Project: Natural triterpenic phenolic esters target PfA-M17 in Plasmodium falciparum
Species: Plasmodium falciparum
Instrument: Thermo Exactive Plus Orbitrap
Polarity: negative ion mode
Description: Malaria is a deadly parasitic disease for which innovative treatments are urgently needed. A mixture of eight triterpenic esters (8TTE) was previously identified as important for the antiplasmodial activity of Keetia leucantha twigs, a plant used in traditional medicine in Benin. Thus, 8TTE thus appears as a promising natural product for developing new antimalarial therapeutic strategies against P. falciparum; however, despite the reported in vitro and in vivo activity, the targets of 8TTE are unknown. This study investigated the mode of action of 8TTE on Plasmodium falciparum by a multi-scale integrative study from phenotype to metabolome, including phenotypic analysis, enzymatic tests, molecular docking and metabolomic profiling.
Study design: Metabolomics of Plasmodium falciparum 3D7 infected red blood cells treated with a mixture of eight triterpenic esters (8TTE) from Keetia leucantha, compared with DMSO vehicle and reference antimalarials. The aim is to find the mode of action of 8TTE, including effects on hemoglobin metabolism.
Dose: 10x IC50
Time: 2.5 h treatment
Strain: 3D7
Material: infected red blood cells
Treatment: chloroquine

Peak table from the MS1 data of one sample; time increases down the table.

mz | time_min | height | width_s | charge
334.238 | 19.83 | 2.8e6 | 6 | 1
256.228 | 19.83 | 2.4e6 | 6 | 1
283.191 | 19.83 | 1.9e6 | 6 | 1
503.406 | 19.83 | 1.7e6 | 4 | 1
422.291 | 19.83 | 1.3e6 | 6 | 1
526.422 | 19.83 | 5.3e5 | 5 | -
318.170 | 19.84 | 4.9e5 | 5 | -
397.306 | 19.85 | 3.5e6 | 6 | 1
405.252 | 19.85 | 1.6e6 | 8 | -
564.437 | 19.85 | 5.7e5 | 8 | -
582.448 | 19.86 | 1.3e6 | 10 | 1
553.422 | 19.86 | 1.2e6 | 6 | 1
489.369 | 19.86 | 1.0e6 | 3 | -
325.202 | 19.86 | 9.4e5 | 6 | -
250.152 | 19.86 | 7.1e5 | 4 | -
439.281 | 19.86 | 6.9e5 | 40 | -
539.442 | 19.86 | 5.3e5 | 3 | -
407.249 | 19.86 | 4.8e5 | 6 | -
295.238 | 19.87 | 1.7e6 | 9 | 1
308.223 | 19.87 | 1.7e6 | 6 | 1
583.432 | 19.87 | 1.6e6 | 4 | 1
379.260 | 19.87 | 1.4e6 | 8 | 1
652.490 | 19.87 | 1.4e6 | 4 | 1
650.474 | 19.87 | 1.1e6 | 5 | 1
636.495 | 19.87 | 1.0e6 | 5 | 1
555.437 | 19.87 | 9.5e5 | 4 | -
535.411 | 19.87 | 8.7e5 | 4 | -
372.230 | 19.87 | 6.7e5 | 8 | -
577.421 | 19.87 | 6.0e5 | 6 | -
314.225 | 19.87 | 5.8e5 | 8 | -
344.225 | 19.87 | 5.7e5 | 5 | -
340.260 | 19.87 | 4.7e5 | 6 | -
620.462 | 19.87 | 4.5e5 | 7 | -
651.458 | 19.87 | 4.5e5 | 3 | -
638.474 | 19.87 | 4.5e5 | 8 | -
279.207 | 19.88 | 4.8e6 | 7 | 1
634.479 | 19.88 | 4.6e6 | 4 | 1
262.181 | 19.88 | 1.8e6 | 5 | 1
388.270 | 19.88 | 1.4e6 | 5 | -
619.469 | 19.88 | 1.3e6 | 4 | 1
388.232 | 19.88 | 1.2e6 | 5 | -
403.272 | 19.88 | 9.2e5 | 8 | -
638.511 | 19.88 | 7.0e5 | 5 | 1
650.510 | 19.88 | 6.4e5 | 4 | -
578.453 | 19.88 | 5.0e5 | 4 | -
562.421 | 19.88 | 4.5e5 | 6 | -
320.223 | 19.89 | 2.5e6 | 6 | -
427.317 | 19.89 | 2.5e6 | 8 | 1
383.327 | 19.89 | 1.4e6 | 5 | 1
546.427 | 19.89 | 1.2e6 | 4 | 1
321.218 | 19.89 | 8.5e5 | 10 | -
622.479 | 19.89 | 6.9e5 | 5 | -
694.573 | 19.89 | 5.1e5 | 4 | -
252.196 | 19.90 | 4.3e6 | 7 | 1
578.416 | 19.90 | 6.9e5 | 6 | -
346.202 | 19.90 | 6.3e5 | 4 | -
277.144 | 19.91 | 3.5e6 | 4 | 1
411.358 | 19.91 | 2.8e6 | 6 | 1
385.307 | 19.91 | 2.1e6 | 7 | 1
256.191 | 19.92 | 3.3e6 | 7 | 1
447.335 | 19.92 | 5.3e5 | 6 | -
378.228 | 19.93 | 1.9e6 | 6 | 1
318.207 | 19.93 | 1.5e6 | 5 | 1
523.411 | 19.93 | 4.7e5 | 13 | -
386.291 | 19.94 | 2.7e6 | 4 | 1
392.244 | 19.94 | 2.4e6 | 4 | 1
332.223 | 19.94 | 1.6e6 | 4 | 1
332.186 | 19.94 | 1.4e6 | 4 | 1
343.239 | 19.94 | 1.0e6 | 5 | -
364.249 | 19.94 | 7.1e5 | 17 | -
321.226 | 19.94 | 5.6e5 | 9 | -
331.216 | 19.94 | 4.9e5 | 10 | -
385.226 | 19.94 | 4.6e5 | 7 | -
379.215 | 19.94 | 4.4e5 | 3 | -
356.280 | 19.95 | 1.1e6 | 7 | 1
307.202 | 19.95 | 5.4e5 | 6 | -
257.166 | 19.95 | 3.5e6 | 5 | 1
306.207 | 19.95 | 2.6e6 | 5 | 1
484.375 | 19.95 | 1.4e6 | 6 | 1
460.331 | 19.95 | 5.4e5 | 5 | -
319.215 | 19.96 | 2.5e6 | 5 | -
359.210 | 19.96 | 1.1e6 | 4 | -
373.262 | 19.96 | 9.0e5 | 6 | -
321.212 | 19.96 | 8.8e5 | 6 | -
390.260 | 19.96 | 5.5e5 | 7 | -
293.176 | 19.96 | 5.3e5 | 4 | -
408.275 | 19.97 | 2.4e6 | 6 | 1
399.249 | 19.97 | 1.6e6 | 5 | 1
441.296 | 19.98 | 1.9e6 | 13 | 1
272.223 | 19.99 | 4.2e6 | 5 | 1
297.218 | 19.99 | 3.8e6 | 8 | 1
348.218 | 19.99 | 1.3e6 | 8 | 1
426.297 | 19.99 | 4.6e5 | 15 | -
527.432 | 20.00 | 2.1e6 | 3 | 1
254.212 | 20.00 | 1.6e6 | 6 | 1
524.370 | 20.00 | 7.9e5 | 6 | -
919.229 | 20.00 | 7.3e5 | 6 | 1
459.111 | 20.00 | 5.6e5 | 7 | 2
402.264 | 20.00 | 5.3e5 | 4 | -
387.249 | 20.00 | 5.3e5 | 8 | -
308.199 | 20.00 | 4.9e5 | 5 | -
561.437 | 20.00 | 4.5e5 | 7 | -
401.338 | 20.01 | 4.8e6 | 7 | 1
299.189 | 20.01 | 2.5e6 | 6 | 1
333.195 | 20.01 | 2.1e6 | 5 | 1
490.364 | 20.01 | 1.3e6 | 5 | 1
289.213 | 20.01 | 8.1e5 | 6 | -
341.280 | 20.01 | 7.8e5 | 8 | -
689.558 | 20.01 | 5.1e5 | 3 | -
425.338 | 20.02 | 3.0e6 | 6 | 1
451.281 | 20.02 | 7.5e5 | 25 | -
635.547 | 20.02 | 7.3e5 | 4 | 1
669.553 | 20.02 | 4.7e5 | 3 | -
424.270 | 20.02 | 4.6e5 | 24 | -
441.369 | 20.03 | 7.7e5 | 5 | -
302.233 | 20.04 | 2.5e6 | 5 | 1
548.443 | 20.04 | 8.5e5 | 4 | -
417.275 | 20.04 | 5.1e5 | 34 | -
437.374 | 20.04 | 4.6e5 | 3 | -
496.411 | 20.05 | 6.8e5 | 8 | -
492.380 | 20.05 | 5.8e5 | 5 | -
437.265 | 20.05 | 5.4e5 | 7 | -
652.490 | 20.05 | 4.5e5 | 7 | -
301.205 | 20.06 | 3.4e6 | 4 | 1
334.286 | 20.06 | 2.3e6 | 6 | 1
252.160 | 20.06 | 1.8e6 | 5 | 1
403.236 | 20.06 | 1.5e6 | 7 | 1
262.181 | 20.06 | 1.5e6 | 6 | -
378.264 | 20.06 | 1.4e6 | 5 | 1
345.239 | 20.06 | 1.0e6 | 8 | -
550.458 | 20.06 | 1.0e6 | 3 | -
407.255 | 20.06 | 8.6e5 | 7 | -
326.247 | 20.06 | 6.0e5 | 4 | -
447.359 | 20.06 | 4.5e5 | 2 | -
370.262 | 20.07 | 4.0e6 | 5 | 1
335.270 | 20.07 | 2.5e6 | 7 | 1
449.302 | 20.07 | 1.5e6 | 20 | 1
423.286 | 20.07 | 1.3e6 | 42 | -
371.247 | 20.07 | 1.0e6 | 6 | 1
258.197 | 20.07 | 9.1e5 | 5 | -
269.195 | 20.07 | 8.2e5 | 6 | -
250.144 | 20.07 | 5.2e5 | 9 | -
313.165 | 20.07 | 4.9e5 | 3 | -
671.568 | 20.07 | 4.4e5 | 6 | -
304.168 | 20.08 | 1.8e6 | 4 | 1
526.385 | 20.08 | 1.1e6 | 6 | 1
584.463 | 20.08 | 1.0e6 | 4 | 1
375.249 | 20.08 | 7.6e5 | 6 | -
265.181 | 20.08 | 7.2e5 | 5 | -
495.343 | 20.08 | 6.9e5 | 7 | -
553.422 | 20.08 | 6.2e5 | 4 | -
351.205 | 20.08 | 5.7e5 | 5 | -
481.364 | 20.08 | 5.4e5 | 6 | -
347.233 | 20.09 | 1.3e6 | 9 | -
389.265 | 20.09 | 1.0e6 | 12 | -
569.453 | 20.09 | 6.6e5 | 4 | -
430.280 | 20.09 | 5.7e5 | 16 | -
344.199 | 20.10 | 1.1e6 | 4 | -
511.374 | 20.10 | 7.7e5 | 11 | -
322.197 | 20.10 | 7.3e5 | 10 | -
351.301 | 20.10 | 4.5e5 | 4 | -
264.196 | 20.10 | 2.7e6 | 10 | 1
465.369 | 20.10 | 2.0e6 | 4 | 1
358.271 | 20.10 | 1.2e6 | 5 | -
493.328 | 20.10 | 7.2e5 | 20 | -
298.238 | 20.10 | 5.3e5 | 10 | -
358.259 | 20.11 | 3.4e6 | 7 | 1
479.385 | 20.11 | 2.1e6 | 6 | 1
372.286 | 20.11 | 1.6e6 | 6 | 1
326.197 | 20.11 | 7.8e5 | 6 | -
320.307 | 20.11 | 6.3e5 | 6 | -
331.215 | 20.11 | 5.0e5 | 5 | -
450.346 | 20.12 | 9.5e5 | 7 | -
474.390 | 20.12 | 9.2e5 | 7 | 1
592.432 | 20.12 | 5.9e5 | 7 | -
439.273 | 20.12 | 5.4e5 | 5 | -
365.280 | 20.13 | 3.3e6 | 8 | 1
401.257 | 20.13 | 2.6e6 | 6 | 1
433.270 | 20.13 | 4.6e5 | 13 | -
327.265 | 20.13 | 4.5e5 | 11 | -
361.270 | 20.14 | 3.0e6 | 5 | 1
337.226 | 20.14 | 4.4e5 | 4 | -
461.302 | 20.15 | 1.3e6 | 6 | 1
424.343 | 20.15 | 9.4e5 | 7 | 1
431.291 | 20.15 | 6.6e5 | 6 | -
292.191 | 20.16 | 4.5e6 | 5 | 1
320.199 | 20.16 | 2.1e6 | 10 | 1
288.218 | 20.16 | 1.8e6 | 7 | 1
554.526 | 20.16 | 1.6e6 | 7 | 1
430.328 | 20.16 | 8.3e5 | 12 | -
386.291 | 20.16 | 7.2e5 | 7 | -
350.281 | 20.16 | 6.7e5 | 7 | -
261.197 | 20.16 | 6.0e5 | 6 | -
301.249 | 20.16 | 5.7e5 | 5 | -
484.411 | 20.17 | 1.5e6 | 7 | 1
313.213 | 20.17 | 1.4e6 | 9 | 1
465.296 | 20.17 | 1.2e6 | 12 | 1
373.234 | 20.17 | 1.1e6 | 8 | -
297.207 | 20.17 | 4.8e5 | 4 | -
430.364 | 20.17 | 4.3e5 | 5 | -
346.238 | 20.18 | 1.1e6 | 4 | -
251.176 | 20.18 | 6.6e5 | 5 | -
265.192 | 20.18 | 6.5e5 | 6 | -
302.233 | 20.19 | 1.9e6 | 9 | 1
338.270 | 20.19 | 1.5e6 | 10 | 1
378.264 | 20.19 | 1.4e6 | 5 | 1
361.249 | 20.19 | 1.2e6 | 13 | -
654.541 | 20.19 | 1.0e6 | 4 | 1
433.345 | 20.19 | 8.6e5 | 4 | -
567.437 | 20.19 | 7.8e5 | 4 | -
460.331 | 20.19 | 7.7e5 | 4 | -
429.369 | 20.19 | 7.3e5 | 8 | -
469.437 | 20.19 | 7.0e5 | 9 | -
339.301 | 20.19 | 6.8e5 | 8 | -
618.447 | 20.19 | 6.6e5 | 3 | -
565.421 | 20.19 | 6.2e5 | 5 | -
562.421 | 20.19 | 5.9e5 | 6 | -
424.354 | 20.19 | 5.2e5 | 6 | -
527.406 | 20.19 | 4.7e5 | 4 | -
447.286 | 20.19 | 4.6e5 | 22 | -
636.495 | 20.19 | 4.4e5 | 14 | -
371.291 | 20.20 | 4.0e6 | 12 | 1
453.297 | 20.20 | 1.7e6 | 6 | 1
328.249 | 20.20 | 1.3e6 | 7 | 1
448.306 | 20.20 | 1.3e6 | 4 | -
484.375 | 20.20 | 1.1e6 | 5 | 1
391.260 | 20.20 | 7.3e5 | 29 | -
312.182 | 20.20 | 6.5e5 | 29 | -
311.270 | 20.20 | 5.7e5 | 5 | -
400.233 | 20.20 | 5.4e5 | 4 | -
424.306 | 20.20 | 5.3e5 | 6 | -
307.202 | 20.20 | 4.6e5 | 6 | -
350.233 | 20.21 | 2.6e6 | 13 | -
296.223 | 20.21 | 2.2e6 | 7 | 1
509.359 | 20.21 | 1.9e6 | 8 | 1
386.302 | 20.21 | 9.9e5 | 8 | -
398.291 | 20.21 | 9.2e5 | 30 | -
482.359 | 20.21 | 7.9e5 | 6 | -
454.353 | 20.21 | 6.2e5 | 3 | -
371.263 | 20.21 | 5.3e5 | 7 | -
497.395 | 20.21 | 5.1e5 | 8 | -
464.301 | 20.21 | 4.9e5 | 6 | -
405.275 | 20.22 | 1.7e6 | 25 | 1
380.244 | 20.22 | 1.5e6 | 6 | -
330.264 | 20.22 | 6.8e5 | 7 | -
445.353 | 20.22 | 4.4e5 | 4 | -
465.369 | 20.23 | 3.3e6 | 6 | 1
405.252 | 20.23 | 2.1e6 | 7 | 1
313.249 | 20.23 | 1.5e6 | 7 | 1
393.348 | 20.23 | 7.0e5 | 7 | -
429.324 | 20.23 | 4.7e5 | 6 | -
349.226 | 20.23 | 4.3e5 | 8 | -
429.296 | 20.24 | 3.4e6 | 16 | 1
262.181 | 20.24 | 2.6e6 | 9 | 1
412.270 | 20.24 | 2.0e6 | 6 | 1
434.290 | 20.24 | 8.8e5 | 6 | 1
277.228 | 20.24 | 8.0e5 | 5 | -
491.289 | 20.24 | 5.3e5 | 10 | -
398.254 | 20.24 | 4.3e6 | 11 | 1
390.265 | 20.24 | 9.5e5 | 5 | -
515.333 | 20.24 | 7.1e5 | 7 | -
415.353 | 20.24 | 6.9e5 | 10 | -
447.322 | 20.24 | 6.2e5 | 6 | -
408.275 | 20.25 | 3.1e6 | 5 | 1
252.160 | 20.25 | 1.2e6 | 6 | -
362.253 | 20.25 | 5.4e5 | 6 | -
596.427 | 20.25 | 5.3e5 | 8 | -
302.189 | 20.26 | 3.4e6 | 5 | 1
533.431 | 20.26 | 3.3e6 | 4 | 1
473.278 | 20.26 | 1.9e6 | 7 | 1
455.312 | 20.26 | 1.4e6 | 27 | 1
310.238 | 20.26 | 1.2e6 | 9 | 1
373.262 | 20.26 | 1.1e6 | 7 | -
493.364 | 20.26 | 9.0e5 | 7 | 1
497.322 | 20.26 | 8.2e5 | 6 | -
408.311 | 20.26 | 5.9e5 | 5 | -
481.400 | 20.26 | 5.8e5 | 8 | -
345.231 | 20.27 | 3.2e6 | 4 | 1
435.286 | 20.27 | 2.7e6 | 7 | 1
416.265 | 20.27 | 1.8e6 | 9 | 1
437.301 | 20.27 | 1.7e6 | 39 | 1
444.307 | 20.27 | 5.8e5 | 6 | -
255.207 | 20.27 | 5.1e5 | 15 | -
463.317 | 20.28 | 4.0e6 | 6 | 1
371.254 | 20.28 | 2.8e6 | 7 | -
387.286 | 20.28 | 2.1e6 | 7 | 1
469.327 | 20.28 | 1.6e6 | 15 | 1
439.273 | 20.28 | 1.2e6 | 4 | 1
580.432 | 20.28 | 7.9e5 | 6 | -
347.210 | 20.28 | 6.1e5 | 4 | -
360.253 | 20.28 | 6.0e5 | 4 | -
341.280 | 20.29 | 2.0e6 | 6 | 1
377.257 | 20.29 | 1.1e6 | 5 | -
401.265 | 20.29 | 9.5e5 | 5 | -
266.150 | 20.30 | 2.5e6 | 2 | -
537.426 | 20.30 | 1.7e6 | 7 | 1
570.448 | 20.30 | 1.2e6 | 4 | 1
407.280 | 20.30 | 5.7e5 | 4 | -
624.495 | 20.31 | 1.4e6 | 5 | 1
329.244 | 20.31 | 1.3e6 | 6 | 1
370.271 | 20.31 | 5.2e5 | 7 | -
407.268 | 20.31 | 5.1e5 | 9 | -
383.327 | 20.31 | 4.9e5 | 5 | -
326.306 | 20.32 | 2.6e6 | 43 | -
619.435 | 20.32 | 2.2e6 | 4 | 1
410.302 | 20.32 | 7.5e5 | 6 | -
438.358 | 20.33 | 3.2e6 | 7 | 1
376.231 | 20.33 | 1.3e6 | 6 | -
433.247 | 20.33 | 1.1e6 | 5 | 1
347.233 | 20.33 | 9.9e5 | 6 | -
451.354 | 20.33 | 9.6e5 | 8 | 1
375.235 | 20.33 | 6.8e5 | 5 | -
331.228 | 20.33 | 4.7e5 | 4 | -
334.238 | 20.34 | 2.1e6 | 6 | 1
443.385 | 20.34 | 6.0e5 | 7 | -
351.237 | 20.34 | 5.4e5 | 13 | -
553.422 | 20.35 | 9.0e5 | 5 | 1
375.265 | 20.36 | 2.2e6 | 5 | 1
568.541 | 20.36 | 1.0e6 | 8 | 1
568.468 | 20.36 | 8.4e5 | 4 | 1
738.526 | 20.36 | 5.4e5 | 4 | -
610.479 | 20.36 | 5.4e5 | 5 | -
457.400 | 20.36 | 4.9e5 | 12 | -
333.231 | 20.37 | 3.6e6 | 5 | -
694.536 | 20.37 | 1.3e6 | 6 | 1
335.228 | 20.37 | 1.3e6 | 5 | 1
466.364 | 20.37 | 1.2e6 | 6 | 1
638.510 | 20.37 | 9.4e5 | 4 | 1
446.273 | 20.37 | 7.3e5 | 6 | -
623.463 | 20.37 | 7.1e5 | 4 | 1
640.490 | 20.37 | 6.2e5 | 8 | -
422.291 | 20.38 | 1.3e6 | 8 | 1
680.521 | 20.38 | 7.4e5 | 4 | 1
710.532 | 20.38 | 6.0e5 | 4 | 1
331.260 | 20.38 | 5.6e5 | 4 | -
461.302 | 20.38 | 1.6e6 | 9 | 1
250.181 | 20.38 | 1.3e6 | 12 | 1
346.202 | 20.38 | 1.2e6 | 6 | 1
479.312 | 20.38 | 8.5e5 | 28 | -
368.199 | 20.38 | 6.3e5 | 6 | -
410.291 | 20.38 | 5.8e5 | 5 | -
375.241 | 20.39 | 1.7e6 | 6 | 1
465.296 | 20.39 | 1.6e6 | 6 | 1
308.223 | 20.39 | 1.4e6 | 6 | 1
279.244 | 20.39 | 8.8e5 | 4 | -
381.312 | 20.39 | 4.8e5 | 8 | -
437.338 | 20.40 | 2.0e6 | 6 | 1
263.165 | 20.40 | 1.1e6 | 11 | 1
297.152 | 20.40 | 1.0e6 | 7 | -
364.260 | 20.40 | 6.8e5 | 5 | -
525.426 | 20.40 | 4.7e5 | 3 | -
442.328 | 20.40 | 4.4e5 | 19 | -
354.265 | 20.41 | 4.0e6 | 6 | 1
320.223 | 20.41 | 1.5e6 | 13 | 1
267.207 | 20.41 | 1.1e6 | 8 | -
337.208 | 20.41 | 5.7e5 | 11 | -
265.180 | 20.41 | 5.0e5 | 5 | -
302.233 | 20.42 | 2.9e6 | 6 | 1
400.270 | 20.42 | 6.3e5 | 10 | -
405.312 | 20.42 | 6.0e5 | 38 | -
349.249 | 20.44 | 2.2e6 | 7 | 1
343.296 | 20.46 | 3.6e6 | 5 | 1
368.244 | 20.47 | 3.3e6 | 6 | 1
298.238 | 20.47 | 1.3e6 | 7 | 1
337.286 | 20.47 | 1.2e6 | 21 | 1
404.220 | 20.47 | 5.2e5 | 5 | -
397.307 | 20.48 | 3.3e6 | 7 | 1
321.218 | 20.48 | 5.8e5 | 6 | -
523.374 | 20.49 | 4.6e6 | 5 | 1
407.291 | 20.49 | 2.4e6 | 6 | 1
373.262 | 20.49 | 1.2e6 | 6 | 1
269.212 | 20.49 | 8.0e5 | 6 | -
537.390 | 20.49 | 7.3e5 | 8 | 1
463.300 | 20.49 | 4.5e5 | 5 | -
425.338 | 20.50 | 4.0e6 | 5 | 1
419.292 | 20.50 | 1.9e6 | 8 | 1
393.348 | 20.50 | 1.3e6 | 6 | 1
467.312 | 20.50 | 1.0e6 | 8 | 1
254.249 | 20.50 | 1.0e6 | 5 | -
427.236 | 20.50 | 6.3e5 | 5 | -
428.265 | 20.50 | 5.8e5 | 9 | -
475.317 | 20.50 | 4.9e5 | 8 | -
365.280 | 20.51 | 3.5e6 | 6 | 1
414.297 | 20.51 | 2.1e6 | 7 | 1
455.421 | 20.51 | 1.8e6 | 10 | 1
401.257 | 20.51 | 1.2e6 | 6 | 1
371.327 | 20.51 | 9.9e5 | 4 | 1
320.199 | 20.51 | 6.5e5 | 4 | -
436.270 | 20.51 | 4.9e5 | 6 | -
411.359 | 20.52 | 3.3e6 | 6 | 1
481.400 | 20.52 | 1.4e6 | 10 | 1
447.335 | 20.52 | 1.2e6 | 5 | 1
447.307 | 20.52 | 6.7e5 | 7 | -
457.328 | 20.52 | 5.6e5 | 65 | -
363.242 | 20.52 | 4.9e5 | 5 | -
265.228 | 20.52 | 4.8e5 | 6 | -
447.323 | 20.52 | 4.7e5 | 8 | -
403.273 | 20.53 | 7.5e5 | 13 | -
327.265 | 20.53 | 4.8e5 | 6 | -
535.375 | 20.53 | 6.1e5 | 7 | 1
